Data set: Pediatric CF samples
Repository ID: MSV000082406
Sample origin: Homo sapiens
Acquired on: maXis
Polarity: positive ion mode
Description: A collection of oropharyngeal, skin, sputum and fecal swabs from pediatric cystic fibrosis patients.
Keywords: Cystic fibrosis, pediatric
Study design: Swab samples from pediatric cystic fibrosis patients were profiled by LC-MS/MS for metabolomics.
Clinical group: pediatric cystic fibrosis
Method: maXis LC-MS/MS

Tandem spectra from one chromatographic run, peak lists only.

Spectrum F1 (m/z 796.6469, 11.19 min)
115.0704 / 99 | 117.0867 / 165 | 157.1172 / 191 | 158.1228 / 94 | 175.1212 / 116 | 227.1973 / 1000 | 228.1979 / 258 | 233.1724 / 241 | 255.1531 / 135 | 291.2125 / 111 | 309.2764 / 105 | 325.1988 / 155 | 331.2206 / 99 | 447.2867 / 131 | 493.3799 / 210 | 494.3874 / 134 | 679.4703 / 106 | 796.6403 / 604

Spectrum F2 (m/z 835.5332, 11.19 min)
133.0799 / 26 | 309.2762 / 72 | 310.2804 / 23 | 365.1334 / 858 | 366.1350 / 173 | 381.2652 / 27 | 493.3846 / 1000 | 494.3886 / 285 | 495.3889 / 68 | 833.7012 / 25

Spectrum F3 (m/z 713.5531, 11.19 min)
89.0536 / 34 | 117.0872 / 31 | 133.0896 / 35 | 183.2097 / 50 | 227.1934 / 42 | 228.1942 / 53 | 275.1604 / 33 | 283.2590 / 41 | 307.2646 / 35 | 367.3477 / 53 | 429.2565 / 39 | 679.5467 / 32 | 694.6708 / 33 | 709.5085 / 37 | 709.5768 / 98 | 710.5943 / 135 | 711.5412 / 153 | 713.5524 / 1000

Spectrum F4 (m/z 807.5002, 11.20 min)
283.2612 / 34 | 337.1030 / 378 | 338.1057 / 56 | 381.2594 / 47 | 493.3846 / 1000 | 494.3878 / 344 | 495.3928 / 50

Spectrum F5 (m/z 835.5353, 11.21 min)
309.2748 / 114 | 310.2726 / 25 | 365.1349 / 842 | 366.1347 / 146 | 367.1383 / 36 | 381.2584 / 40 | 493.3836 / 1000 | 494.3888 / 210 | 495.3877 / 73 | 831.5961 / 21 | 832.5830 / 24 | 833.6350 / 30 | 833.7115 / 35

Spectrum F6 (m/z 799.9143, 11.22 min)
115.0714 / 232 | 117.0863 / 316 | 157.1190 / 618 | 175.1294 / 469 | 215.1530 / 236 | 227.1979 / 530 | 233.1727 / 298 | 291.2160 / 315 | 302.7037 / 216 | 447.2959 / 290 | 496.8289 / 268 | 563.3749 / 163 | 621.4110 / 231 | 732.5482 / 183 | 737.4991 / 178 | 795.5412 / 216 | 796.6437 / 1000 | 797.6438 / 594

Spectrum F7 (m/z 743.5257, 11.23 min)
115.0706 / 225 | 117.0874 / 398 | 157.1197 / 231 | 175.1302 / 454 | 186.1189 / 279 | 233.1703 / 487 | 244.1626 / 185 | 273.1822 / 267 | 309.2748 / 669 | 389.2515 / 183 | 438.2899 / 169 | 447.2892 / 269 | 505.3346 / 227 | 563.3729 / 256 | 621.4200 / 278 | 679.4590 / 252 | 737.5018 / 252 | 741.5470 / 1000

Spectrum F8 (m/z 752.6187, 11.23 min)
89.0571 / 26 | 127.1154 / 24 | 227.1984 / 1000 | 228.2002 / 166 | 229.1854 / 28 | 310.2744 / 31 | 311.3044 / 40 | 320.1478 / 23 | 337.1021 / 30 | 469.2832 / 27 | 469.3082 / 29 | 748.5759 / 33 | 749.5907 / 97 | 749.8367 / 25 | 750.1714 / 32 | 750.5658 / 39 | 750.6164 / 22 | 752.6150 / 437

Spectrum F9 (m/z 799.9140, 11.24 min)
115.0725 / 193 | 117.0864 / 265 | 175.1315 / 445 | 215.1400 / 206 | 227.2016 / 663 | 233.1722 / 301 | 273.1892 / 154 | 291.2121 / 170 | 331.2324 / 215 | 389.2531 / 222 | 448.2902 / 173 | 465.3380 / 150 | 483.3688 / 137 | 563.3835 / 206 | 679.4493 / 203 | 796.5490 / 181 | 796.6478 / 1000 | 797.6450 / 804

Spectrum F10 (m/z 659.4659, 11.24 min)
95.0803 / 38 | 145.0974 / 34 | 147.0840 / 23 | 225.0743 / 76 | 233.0754 / 23 | 309.2760 / 1000 | 310.2788 / 238 | 311.2849 / 119 | 319.1823 / 29 | 345.2011 / 75 | 345.2381 / 74 | 359.1806 / 25 | 375.2094 / 42 | 438.7847 / 29 | 540.4531 / 27 | 656.4895 / 44 | 657.5032 / 80 | 659.4626 / 780

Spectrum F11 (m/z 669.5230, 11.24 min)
175.1301 / 61 | 227.2011 / 66 | 228.1968 / 58 | 229.2019 / 49 | 323.2600 / 53 | 325.1982 / 76 | 326.2022 / 50 | 344.2296 / 48 | 383.2096 / 52 | 385.2030 / 69 | 385.2318 / 102 | 387.2492 / 222 | 411.3611 / 48 | 599.4591 / 61 | 666.5804 / 59 | 667.4889 / 136 | 667.5494 / 78 | 669.5270 / 1000

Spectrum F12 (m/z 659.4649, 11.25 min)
187.0345 / 42 | 190.0231 / 26 | 231.0638 / 35 | 233.0768 / 34 | 283.2610 / 32 | 309.2756 / 1000 | 310.2814 / 267 | 311.2940 / 68 | 312.2989 / 36 | 345.2026 / 60 | 345.2334 / 55 | 346.2429 / 39 | 375.2169 / 34 | 379.2519 / 31 | 403.2509 / 39 | 656.5073 / 43 | 657.5093 / 81 | 659.4652 / 897

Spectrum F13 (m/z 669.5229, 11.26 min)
227.1943 / 46 | 323.2602 / 94 | 324.2544 / 53 | 325.1973 / 64 | 343.2182 / 131 | 361.2444 / 44 | 365.1448 / 114 | 383.2189 / 79 | 385.2326 / 110 | 387.2466 / 183 | 388.2509 / 81 | 413.2848 / 45 | 599.4620 / 149 | 600.4638 / 46 | 665.5655 / 98 | 666.5660 / 107 | 667.4808 / 142 | 669.5240 / 1000

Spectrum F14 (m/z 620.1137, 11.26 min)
117.0858 / 186 | 157.1186 / 75 | 175.1305 / 266 | 185.1148 / 67 | 193.1422 / 74 | 227.1988 / 1000 | 228.1998 / 78 | 233.1716 / 143 | 267.1617 / 74 | 273.2073 / 68 | 283.2599 / 75 | 307.1895 / 102 | 447.2915 / 132 | 505.3466 / 182 | 616.4694 / 76 | 617.4244 / 71 | 617.4781 / 313 | 618.4693 / 152

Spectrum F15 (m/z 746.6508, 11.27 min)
309.2767 / 1000 | 310.2794 / 180 | 311.2893 / 97 | 331.2067 / 53 | 389.2473 / 66 | 409.2677 / 68 | 438.2880 / 75 | 438.7849 / 55 | 447.2950 / 74 | 467.3064 / 66 | 496.3287 / 86 | 505.3318 / 57 | 554.8704 / 49 | 612.4125 / 46 | 737.5031 / 53 | 743.5665 / 55 | 744.8400 / 233 | 746.6533 / 94

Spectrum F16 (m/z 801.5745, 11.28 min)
101.0921 / 260 | 117.0851 / 391 | 157.1194 / 245 | 175.1298 / 1000 | 215.1466 / 304 | 227.1964 / 272 | 233.1715 / 448 | 273.1786 / 254 | 309.2259 / 214 | 337.1020 / 223 | 409.2655 / 260 | 563.3786 / 292 | 679.4587 / 269 | 680.4608 / 212 | 737.4938 / 322 | 795.5438 / 457 | 798.6626 / 219 | 799.5957 / 455

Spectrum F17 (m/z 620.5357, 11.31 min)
117.0858 / 120 | 175.1297 / 121 | 227.1972 / 1000 | 228.2001 / 181 | 233.1705 / 99 | 245.1848 / 87 | 307.1845 / 70 | 308.1903 / 73 | 319.1845 / 75 | 327.2249 / 75 | 389.2447 / 98 | 447.2886 / 68 | 493.3907 / 77 | 505.3442 / 80 | 607.4014 / 79 | 617.4741 / 102 | 618.5590 / 68 | 620.5389 / 370

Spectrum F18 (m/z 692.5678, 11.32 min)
125.1301 / 45 | 199.1672 / 70 | 217.1259 / 34 | 227.1964 / 1000 | 228.1995 / 206 | 233.1374 / 39 | 255.2280 / 890 | 256.2358 / 102 | 283.2617 / 79 | 284.2635 / 36 | 366.1709 / 34 | 379.2657 / 48 | 445.2377 / 29 | 467.3045 / 35 | 505.3382 / 36 | 689.5292 / 43 | 690.5476 / 77 | 692.5613 / 40

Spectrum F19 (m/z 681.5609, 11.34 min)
151.1067 / 23 | 153.0879 / 17 | 280.2594 / 20 | 283.2617 / 34 | 284.2646 / 38 | 337.1020 / 325 | 338.1064 / 75 | 343.2258 / 15 | 361.2393 / 20 | 365.1332 / 711 | 366.1354 / 161 | 367.1458 / 17 | 401.2301 / 40 | 679.5477 / 87 | 681.5614 / 1000

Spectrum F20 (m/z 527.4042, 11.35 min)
109.0206 / 62 | 114.1026 / 102 | 145.0982 / 60 | 150.1293 / 57 | 216.1033 / 61 | 227.1378 / 66 | 243.1325 / 1000 | 243.1812 / 77 | 244.1396 / 61 | 245.1557 / 49 | 318.1940 / 54 | 337.1101 / 52 | 338.1145 / 69 | 470.3842 / 55 | 513.3773 / 48 | 525.4763 / 54 | 527.3974 / 559

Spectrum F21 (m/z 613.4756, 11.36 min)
111.0753 / 87 | 185.0940 / 91 | 225.1603 / 90 | 243.1253 / 90 | 253.1687 / 101 | 299.1993 / 85 | 301.1732 / 239 | 303.1572 / 85 | 309.2751 / 670 | 310.2827 / 113 | 311.2910 / 143 | 327.1879 / 407 | 327.2320 / 121 | 329.2085 / 1000 | 330.2161 / 141 | 358.0904 / 104 | 611.4855 / 464 | 613.4760 / 361

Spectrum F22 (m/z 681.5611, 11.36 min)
283.2618 / 68 | 284.2629 / 46 | 337.1035 / 399 | 338.1049 / 83 | 339.0996 / 21 | 365.1332 / 1000 | 366.1360 / 233 | 367.1384 / 54 | 385.2356 / 25 | 401.2285 / 33 | 678.5135 / 21 | 679.4842 / 20 | 679.5456 / 112 | 681.5621 / 972

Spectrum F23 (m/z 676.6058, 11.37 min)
283.2598 / 1000 | 284.2635 / 192 | 307.2599 / 33 | 337.1036 / 306 | 338.1023 / 28 | 365.1335 / 678 | 366.1347 / 93 | 389.2330 / 20 | 676.5999 / 22

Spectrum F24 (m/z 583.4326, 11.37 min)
137.1318 / 137 | 149.1297 / 108 | 181.1548 / 93 | 203.1778 / 138 | 239.1399 / 293 | 271.1210 / 92 | 300.1732 / 100 | 301.1745 / 196 | 307.2621 / 108 | 323.2516 / 121 | 329.2046 / 173 | 343.2266 / 121 | 518.4189 / 100 | 523.4045 / 647 | 524.4116 / 213 | 525.4195 / 116 | 581.4702 / 1000 | 583.4301 / 159

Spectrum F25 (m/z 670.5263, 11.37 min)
323.2550 / 176 | 324.2612 / 52 | 359.1774 / 48 | 365.1384 / 112 | 368.2895 / 43 | 383.2188 / 135 | 385.2318 / 116 | 387.2083 / 86 | 387.2485 / 255 | 388.2579 / 47 | 399.3190 / 44 | 443.3517 / 75 | 503.3188 / 49 | 601.4704 / 73 | 667.4822 / 204 | 667.5350 / 48 | 668.4948 / 85 | 670.5269 / 1000

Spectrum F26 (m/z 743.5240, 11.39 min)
115.0712 / 210 | 117.0871 / 457 | 157.1211 / 313 | 175.1305 / 486 | 186.1220 / 202 | 233.1739 / 500 | 273.1860 / 351 | 291.2157 / 256 | 309.2768 / 1000 | 389.2513 / 230 | 409.2636 / 188 | 447.2926 / 234 | 505.3324 / 266 | 563.3848 / 280 | 621.4193 / 244 | 679.4589 / 368 | 737.5007 / 208 | 741.5720 / 192

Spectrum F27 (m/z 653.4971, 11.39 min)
309.2745 / 26 | 337.1032 / 1000 | 338.1076 / 309 | 339.1105 / 49 | 343.2258 / 26 | 367.2221 / 27 | 369.2351 / 52 | 650.5443 / 20 | 651.4888 / 42 | 651.5572 / 20 | 653.4952 / 727

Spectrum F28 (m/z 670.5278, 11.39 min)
233.0748 / 66 | 311.2949 / 59 | 323.2612 / 72 | 325.1949 / 60 | 325.2649 / 85 | 365.1384 / 62 | 383.2220 / 104 | 385.2322 / 127 | 387.2479 / 273 | 388.2541 / 85 | 389.2337 / 99 | 413.2639 / 83 | 505.3281 / 70 | 599.4595 / 68 | 667.4829 / 77 | 667.5417 / 78 | 668.4896 / 55 | 670.5266 / 1000

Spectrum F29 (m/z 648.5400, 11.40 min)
227.1983 / 319 | 228.2098 / 29 | 255.2299 / 247 | 256.2319 / 44 | 337.1023 / 1000 | 338.1037 / 77 | 495.3174 / 22 | 525.3495 / 23 | 621.4143 / 23 | 622.4244 / 21

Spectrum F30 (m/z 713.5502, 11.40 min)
95.0798 / 56 | 171.1148 / 56 | 201.1610 / 54 | 227.1940 / 177 | 233.0720 / 113 | 315.1848 / 53 | 323.2535 / 116 | 337.1060 / 58 | 401.1967 / 52 | 403.2394 / 117 | 429.2610 / 61 | 706.1022 / 60 | 709.5810 / 148 | 710.5779 / 135 | 710.6399 / 98 | 711.5106 / 110 | 711.6006 / 124 | 713.5512 / 1000

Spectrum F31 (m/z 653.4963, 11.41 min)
337.1031 / 1000 | 338.1067 / 216 | 367.2231 / 22 | 651.4882 / 24 | 651.5562 / 27 | 653.4960 / 833

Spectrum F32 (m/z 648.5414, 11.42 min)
115.0732 / 22 | 175.1309 / 33 | 227.1979 / 375 | 228.1979 / 64 | 255.2296 / 323 | 256.2341 / 68 | 283.2619 / 22 | 337.1040 / 1000 | 338.1011 / 100 | 369.2362 / 31 | 445.2777 / 24 | 448.3019 / 22 | 467.8174 / 34 | 497.3325 / 31 | 503.3163 / 28 | 505.3286 / 31 | 563.3766 / 25 | 646.5021 / 23

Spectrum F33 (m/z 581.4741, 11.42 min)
131.0820 / 59 | 134.0986 / 57 | 136.0789 / 51 | 209.1131 / 59 | 211.1373 / 57 | 227.1962 / 63 | 239.1382 / 82 | 271.1232 / 50 | 283.1619 / 116 | 299.1611 / 273 | 301.1749 / 65 | 311.1915 / 53 | 321.2367 / 92 | 578.4571 / 79 | 578.4834 / 106 | 578.5703 / 51 | 579.4990 / 149 | 581.4779 / 1000

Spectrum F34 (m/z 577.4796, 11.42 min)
125.0566 / 86 | 133.1025 / 117 | 167.0721 / 119 | 183.0966 / 183 | 195.1014 / 65 | 202.1590 / 60 | 217.1536 / 89 | 227.1988 / 1000 | 228.1972 / 95 | 255.2293 / 90 | 261.1064 / 125 | 319.2281 / 95 | 321.2327 / 94 | 337.1034 / 214 | 365.1418 / 63 | 575.3774 / 74 | 575.4672 / 529 | 577.4775 / 461

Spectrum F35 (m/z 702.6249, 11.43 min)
133.0818 / 24 | 159.1103 / 21 | 309.2762 / 1000 | 310.2805 / 204 | 311.2888 / 56 | 365.1319 / 64 | 702.6226 / 27

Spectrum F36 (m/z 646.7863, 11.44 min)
115.0709 / 116 | 117.0830 / 140 | 175.1302 / 313 | 227.1999 / 568 | 233.1727 / 146 | 255.2274 / 508 | 283.2568 / 148 | 337.1022 / 1000 | 363.2599 / 153 | 389.2549 / 145 | 390.2484 / 101 | 447.2903 / 268 | 448.2981 / 97 | 505.3306 / 166 | 563.3739 / 88 | 621.4164 / 281 | 643.4951 / 117 | 644.4780 / 117

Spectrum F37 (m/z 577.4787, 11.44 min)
107.0832 / 89 | 147.1142 / 110 | 165.0895 / 252 | 177.0984 / 73 | 177.1263 / 75 | 202.1670 / 77 | 203.1330 / 77 | 203.1893 / 66 | 227.1973 / 1000 | 228.2023 / 253 | 261.1072 / 106 | 275.1632 / 65 | 319.2234 / 187 | 337.1078 / 179 | 338.1020 / 96 | 574.4510 / 72 | 575.4641 / 676 | 577.4774 / 538

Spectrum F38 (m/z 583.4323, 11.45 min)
95.0797 / 74 | 121.1013 / 50 | 123.0794 / 47 | 239.1303 / 51 | 247.1657 / 52 | 271.1263 / 79 | 299.1603 / 356 | 301.1874 / 54 | 303.1890 / 128 | 311.1894 / 49 | 325.2137 / 60 | 327.2334 / 55 | 407.1919 / 43 | 416.2852 / 43 | 517.3622 / 135 | 523.4233 / 62 | 581.4726 / 1000 | 583.4318 / 158

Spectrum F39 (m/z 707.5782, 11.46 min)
121.1009 / 17 | 227.1976 / 270 | 228.1995 / 42 | 309.2749 / 52 | 310.2792 / 96 | 311.2863 / 22 | 312.2963 / 27 | 365.1339 / 534 | 366.1392 / 89 | 451.2841 / 29 | 453.2978 / 21 | 495.8222 / 18 | 505.3380 / 19 | 704.4843 / 23 | 704.5248 / 18 | 704.6066 / 22 | 705.5198 / 36 | 707.5767 / 1000

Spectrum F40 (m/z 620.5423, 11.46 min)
121.0958 / 21 | 195.0995 / 43 | 227.1975 / 1000 | 228.1999 / 208 | 255.2296 / 22 | 295.2050 / 25 | 307.1890 / 49 | 319.1828 / 63 | 320.1950 / 25 | 471.3738 / 24 | 617.4754 / 36

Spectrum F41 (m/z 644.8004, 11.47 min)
115.0698 / 374 | 117.0869 / 707 | 157.1192 / 561 | 175.1312 / 450 | 233.0745 / 303 | 233.1712 / 1000 | 255.2280 / 447 | 313.1946 / 331 | 329.2420 / 276 | 371.2386 / 310 | 380.2465 / 303 | 389.2506 / 524 | 438.2929 / 269 | 447.2893 / 784 | 505.3291 / 627 | 563.3719 / 539 | 621.4167 / 642 | 641.5446 / 385

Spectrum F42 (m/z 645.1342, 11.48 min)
117.0873 / 622 | 157.1113 / 369 | 175.1286 / 1000 | 215.1419 / 265 | 233.1699 / 555 | 273.1853 / 225 | 291.2152 / 331 | 380.2411 / 264 | 389.2484 / 465 | 438.2783 / 244 | 447.2935 / 618 | 448.2960 / 298 | 505.3371 / 726 | 563.3745 / 757 | 564.3792 / 286 | 621.4167 / 289 | 642.5311 / 353 | 643.4750 / 639

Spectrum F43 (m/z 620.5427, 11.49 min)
211.0927 / 35 | 215.1780 / 24 | 227.1974 / 1000 | 228.2009 / 170 | 295.2012 / 24 | 307.1833 / 46 | 319.1884 / 68 | 341.2000 / 21 | 617.4950 / 24 | 618.5115 / 27

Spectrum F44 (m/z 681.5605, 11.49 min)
223.1318 / 20 | 233.0715 / 27 | 249.1480 / 31 | 284.2629 / 95 | 285.2691 / 40 | 297.1635 / 27 | 337.1032 / 500 | 338.1056 / 104 | 365.1335 / 980 | 366.1361 / 184 | 367.1416 / 49 | 401.2273 / 68 | 679.4926 / 35 | 679.5374 / 69 | 681.5596 / 1000

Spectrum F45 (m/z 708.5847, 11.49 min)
207.1311 / 51 | 227.1969 / 279 | 228.1933 / 46 | 249.1411 / 31 | 309.2802 / 31 | 310.2758 / 109 | 311.2937 / 84 | 312.2842 / 33 | 337.1000 / 55 | 365.1341 / 1000 | 366.1378 / 219 | 367.1408 / 36 | 427.2054 / 44 | 583.4293 / 36 | 644.5181 / 34 | 705.5356 / 63 | 706.5972 / 37 | 708.5781 / 891

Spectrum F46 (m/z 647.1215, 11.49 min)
117.0875 / 375 | 157.1184 / 192 | 175.1283 / 340 | 215.1433 / 133 | 233.1696 / 359 | 291.2183 / 205 | 313.1942 / 158 | 337.1022 / 1000 | 389.2480 / 405 | 445.2766 / 132 | 447.2923 / 461 | 448.2929 / 176 | 467.3067 / 131 | 505.3319 / 336 | 563.3681 / 185 | 621.4141 / 316 | 644.4758 / 151 | 645.4831 / 135

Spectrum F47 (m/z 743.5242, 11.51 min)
117.0875 / 988 | 157.1194 / 616 | 175.1295 / 1000 | 197.1138 / 321 | 233.1708 / 915 | 244.1608 / 469 | 291.2131 / 437 | 309.2763 / 625 | 380.2440 / 411 | 389.2466 / 302 | 447.2910 / 608 | 496.8299 / 439 | 505.3326 / 490 | 563.3752 / 545 | 621.4139 / 472 | 676.5811 / 371 | 679.4624 / 378 | 737.5012 / 444

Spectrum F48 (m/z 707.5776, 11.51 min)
133.0934 / 28 | 151.1081 / 32 | 207.1329 / 19 | 227.1991 / 128 | 228.2016 / 18 | 283.2603 / 18 | 309.2761 / 80 | 310.2803 / 94 | 311.2901 / 68 | 312.2955 / 27 | 365.1335 / 543 | 366.1367 / 126 | 427.2008 / 21 | 643.4713 / 19 | 704.4958 / 21 | 704.5355 / 19 | 705.5455 / 31 | 707.5776 / 1000

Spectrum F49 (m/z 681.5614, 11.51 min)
267.1595 / 23 | 279.1522 / 21 | 283.2618 / 49 | 284.2606 / 41 | 297.1666 / 21 | 337.1027 / 439 | 338.1049 / 106 | 340.1105 / 20 | 365.1335 / 1000 | 366.1361 / 250 | 367.1339 / 43 | 401.2362 / 32 | 679.5417 / 58 | 681.5593 / 958

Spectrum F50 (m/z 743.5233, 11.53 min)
117.0870 / 843 | 157.1193 / 344 | 175.1290 / 833 | 233.1710 / 537 | 234.1778 / 250 | 273.1830 / 286 | 291.2108 / 247 | 309.2766 / 1000 | 380.2486 / 370 | 389.2471 / 464 | 447.2897 / 490 | 496.3272 / 322 | 505.3322 / 471 | 554.8724 / 264 | 563.3729 / 347 | 621.4144 / 390 | 679.4593 / 282 | 737.5000 / 644

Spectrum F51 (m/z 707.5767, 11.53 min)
121.0948 / 25 | 227.1986 / 86 | 252.1655 / 16 | 283.2575 / 19 | 309.2751 / 74 | 310.2759 / 62 | 311.2861 / 58 | 312.2961 / 49 | 365.1333 / 591 | 366.1355 / 123 | 367.1592 / 18 | 411.3561 / 18 | 425.3119 / 25 | 427.3109 / 20 | 467.8090 / 18 | 705.4561 / 15 | 705.5771 / 20 | 707.5795 / 1000

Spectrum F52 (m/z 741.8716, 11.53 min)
117.0877 / 494 | 157.1191 / 370 | 175.1281 / 1000 | 176.1320 / 283 | 215.1447 / 465 | 233.1729 / 916 | 291.2155 / 368 | 380.2393 / 285 | 389.2484 / 339 | 447.2943 / 335 | 505.3324 / 307 | 506.3376 / 266 | 563.3688 / 490 | 621.4125 / 331 | 676.5739 / 361 | 679.4558 / 328 | 737.5034 / 495 | 739.6049 / 320

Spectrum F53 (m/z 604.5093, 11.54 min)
227.1974 / 775 | 228.1991 / 138 | 255.2290 / 650 | 256.2347 / 113 | 275.1562 / 69 | 283.2639 / 105 | 291.1626 / 79 | 291.1862 / 73 | 317.1765 / 101 | 319.1856 / 1000 | 320.1899 / 138 | 337.1056 / 82 | 347.2165 / 64 | 471.3772 / 64 | 485.3994 / 99 | 601.5000 / 65 | 602.4298 / 64 | 602.4735 / 57

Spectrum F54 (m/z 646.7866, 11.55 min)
117.0855 / 417 | 157.1182 / 343 | 175.1304 / 692 | 186.1212 / 292 | 215.1424 / 494 | 233.1703 / 971 | 291.2124 / 278 | 313.1991 / 369 | 337.1012 / 978 | 380.2434 / 330 | 389.2464 / 607 | 409.2642 / 307 | 438.2823 / 327 | 447.2910 / 724 | 505.3339 / 1000 | 563.3768 / 683 | 621.4140 / 647 | 622.4225 / 253

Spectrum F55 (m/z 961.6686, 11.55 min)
117.0861 / 203 | 157.1184 / 196 | 159.1335 / 158 | 175.1302 / 195 | 186.1201 / 204 | 215.1406 / 269 | 233.1696 / 167 | 235.1581 / 117 | 244.1632 / 271 | 273.1815 / 246 | 621.4193 / 165 | 679.4595 / 178 | 795.5484 / 180 | 958.1834 / 446 | 958.6859 / 1000 | 959.1871 / 500 | 959.6883 / 422 | 961.6688 / 618

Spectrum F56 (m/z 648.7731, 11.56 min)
117.0883 / 63 | 157.1185 / 46 | 175.1297 / 45 | 233.1711 / 51 | 337.1021 / 1000 | 338.1052 / 144 | 380.2470 / 45 | 389.2488 / 82 | 409.2667 / 95 | 447.2901 / 124 | 467.3028 / 42 | 496.3309 / 43 | 503.3130 / 54 | 505.3346 / 66 | 563.3763 / 65 | 621.4185 / 100 | 622.4210 / 42 | 648.7748 / 140

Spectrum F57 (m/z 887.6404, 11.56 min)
119.1021 / 51 | 161.1268 / 55 | 171.1403 / 60 | 173.1310 / 40 | 207.1267 / 45 | 244.1894 / 47 | 285.2708 / 62 | 407.2659 / 49 | 522.3969 / 52 | 567.4303 / 50 | 571.4351 / 60 | 731.5174 / 42 | 883.6152 / 43 | 883.7303 / 70 | 884.6815 / 42 | 884.7393 / 60 | 885.6656 / 89 | 887.6432 / 1000

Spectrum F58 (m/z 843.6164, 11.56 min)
217.1900 / 62 | 227.2028 / 64 | 262.2501 / 57 | 280.2623 / 133 | 283.2621 / 60 | 298.2727 / 63 | 337.1048 / 60 | 365.1305 / 104 | 384.3826 / 64 | 527.4082 / 99 | 664.6053 / 76 | 665.6262 / 84 | 682.6304 / 101 | 683.6381 / 57 | 840.7034 / 63 | 841.5578 / 86 | 841.6179 / 139 | 843.6154 / 1000

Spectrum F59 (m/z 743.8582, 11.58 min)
117.0870 / 828 | 157.1199 / 919 | 175.1312 / 613 | 186.1221 / 501 | 215.1442 / 419 | 233.1728 / 937 | 309.2731 / 1000 | 389.2490 / 488 | 438.2876 / 415 | 447.2933 / 609 | 505.3365 / 628 | 563.3765 / 494 | 621.4146 / 480 | 676.5866 / 915 | 677.5947 / 419 | 679.4615 / 785 | 737.5034 / 556 | 741.5566 / 684

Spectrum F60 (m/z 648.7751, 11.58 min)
175.1291 / 69 | 186.1212 / 50 | 233.1736 / 46 | 331.2044 / 37 | 337.1033 / 1000 | 338.1029 / 83 | 389.2500 / 90 | 409.2635 / 69 | 437.2783 / 41 | 438.2856 / 50 | 447.2890 / 78 | 467.8057 / 39 | 487.3195 / 37 | 505.3330 / 54 | 563.3717 / 77 | 621.4151 / 99 | 622.4156 / 59 | 648.7709 / 136

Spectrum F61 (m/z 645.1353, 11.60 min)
115.0699 / 310 | 117.0866 / 796 | 157.1182 / 436 | 175.1293 / 1000 | 186.1207 / 388 | 233.1721 / 808 | 273.1845 / 257 | 291.2150 / 272 | 380.2419 / 412 | 389.2479 / 620 | 409.2652 / 256 | 447.2882 / 945 | 448.2943 / 279 | 467.3053 / 299 | 505.3317 / 967 | 563.3735 / 534 | 621.4132 / 705 | 643.4869 / 310

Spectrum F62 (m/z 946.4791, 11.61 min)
119.0485 / 336 | 133.0830 / 934 | 147.0422 / 438 | 163.0789 / 580 | 177.1106 / 601 | 186.1217 / 266 | 207.1015 / 638 | 221.1379 / 230 | 231.1339 / 247 | 233.1689 / 237 | 251.1269 / 1000 | 252.1387 / 307 | 309.1914 / 255 | 339.1803 / 222 | 557.3362 / 364 | 943.6657 / 306 | 944.6469 / 291 | 946.4800 / 562

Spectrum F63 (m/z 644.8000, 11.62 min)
115.0711 / 354 | 117.0870 / 946 | 157.1188 / 345 | 175.1298 / 1000 | 186.1213 / 768 | 215.1397 / 283 | 233.1705 / 570 | 291.2135 / 402 | 331.2117 / 300 | 371.2373 / 279 | 389.2479 / 672 | 409.2633 / 396 | 438.2862 / 278 | 447.2914 / 953 | 448.2958 / 371 | 505.3322 / 838 | 563.3792 / 786 | 621.4155 / 733

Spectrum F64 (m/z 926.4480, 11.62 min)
119.0500 / 288 | 133.0825 / 820 | 147.0424 / 286 | 163.0765 / 544 | 177.1069 / 401 | 189.0894 / 265 | 207.1010 / 1000 | 233.1168 / 275 | 251.1274 / 550 | 295.1545 / 266 | 557.3327 / 215 | 602.3627 / 197 | 922.0123 / 669 | 923.4655 / 371 | 923.9565 / 547 | 924.4648 / 361 | 924.7032 / 205 | 926.4434 / 834

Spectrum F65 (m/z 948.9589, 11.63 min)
117.0864 / 165 | 133.0827 / 1000 | 157.1177 / 191 | 163.0750 / 429 | 175.1278 / 259 | 177.1082 / 476 | 207.1019 / 496 | 251.1318 / 325 | 295.1519 / 308 | 471.2595 / 177 | 603.3619 / 165 | 945.4775 / 329 | 945.6565 / 211 | 945.9943 / 479 | 946.4749 / 299 | 946.6418 / 239 | 947.0042 / 318 | 948.9659 / 893

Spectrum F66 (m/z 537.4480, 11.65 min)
119.0789 / 36 | 133.0958 / 39 | 137.1317 / 42 | 182.2081 / 36 | 193.1900 / 38 | 228.1983 / 55 | 261.1039 / 36 | 262.2497 / 326 | 263.2250 / 40 | 263.2552 / 46 | 280.2672 / 49 | 281.2583 / 72 | 282.2753 / 41 | 303.1423 / 41 | 329.2151 / 37 | 518.4808 / 33 | 521.4703 / 34 | 537.4429 / 1000

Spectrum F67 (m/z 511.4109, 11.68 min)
89.0540 / 54 | 133.0996 / 85 | 170.0753 / 45 | 213.0822 / 47 | 227.1372 / 1000 | 254.2373 / 95 | 255.2067 / 50 | 256.2589 / 50 | 365.1314 / 48 | 366.1381 / 48 | 377.2001 / 52 | 511.4073 / 236

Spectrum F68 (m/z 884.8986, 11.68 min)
89.0566 / 185 | 119.0488 / 192 | 133.0828 / 1000 | 147.0466 / 307 | 163.0762 / 786 | 177.1123 / 363 | 189.0922 / 165 | 190.0930 / 178 | 207.0999 / 579 | 251.1286 / 431 | 295.1506 / 206 | 557.3319 / 193 | 567.4288 / 168 | 881.9188 / 264 | 882.4218 / 857 | 882.6696 / 508 | 882.9214 / 596 | 884.8985 / 933

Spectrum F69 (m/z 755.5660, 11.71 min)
99.0772 / 94 | 142.0890 / 43 | 157.0869 / 43 | 207.1370 / 56 | 210.1897 / 45 | 228.2065 / 51 | 284.2609 / 45 | 287.1642 / 48 | 333.3638 / 48 | 343.2265 / 45 | 447.2849 / 83 | 469.2833 / 81 | 471.3086 / 93 | 576.5523 / 51 | 751.6057 / 177 | 752.6041 / 202 | 753.5655 / 127 | 755.5646 / 1000

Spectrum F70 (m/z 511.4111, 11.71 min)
84.9878 / 20 | 117.0658 / 20 | 148.1133 / 21 | 227.1389 / 1000 | 228.1403 / 173 | 511.4117 / 386

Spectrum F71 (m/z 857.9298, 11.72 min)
119.0485 / 250 | 133.0829 / 616 | 147.0437 / 360 | 163.0766 / 412 | 177.1107 / 532 | 189.0896 / 266 | 207.1019 / 965 | 221.1375 / 171 | 251.1282 / 1000 | 252.1332 / 176 | 295.1559 / 433 | 365.1333 / 542 | 366.1381 / 397 | 469.2880 / 185 | 511.4110 / 327 | 512.4162 / 177 | 557.3425 / 206 | 857.9335 / 273

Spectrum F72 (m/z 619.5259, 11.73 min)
95.1013 / 36 | 97.0590 / 29 | 109.0985 / 29 | 133.0818 / 28 | 161.1251 / 32 | 193.1176 / 24 | 209.1157 / 47 | 227.1999 / 288 | 239.0901 / 24 | 283.1595 / 28 | 310.2753 / 56 | 313.2538 / 25 | 337.1093 / 25 | 384.3351 / 25 | 496.3262 / 24 | 569.7256 / 27 | 617.4825 / 108 | 619.5225 / 1000

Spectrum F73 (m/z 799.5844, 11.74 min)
115.0708 / 199 | 117.0877 / 204 | 137.1048 / 118 | 157.1176 / 150 | 175.1286 / 401 | 186.1199 / 161 | 233.1721 / 346 | 234.1783 / 115 | 244.1656 / 132 | 389.2469 / 126 | 447.2964 / 169 | 505.3341 / 304 | 621.4169 / 120 | 796.5447 / 147 | 796.6599 / 118 | 796.8443 / 184 | 797.5979 / 257 | 799.5897 / 1000

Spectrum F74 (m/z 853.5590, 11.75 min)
121.0974 / 33 | 133.0830 / 58 | 189.0879 / 36 | 207.0984 / 45 | 226.9515 / 47 | 227.1370 / 82 | 309.2764 / 31 | 365.1354 / 1000 | 366.1366 / 152 | 367.1394 / 60 | 511.4104 / 287 | 512.4092 / 67 | 513.4214 / 36 | 537.4241 / 32 | 566.4311 / 36 | 818.8651 / 28 | 850.7046 / 33 | 851.6674 / 46
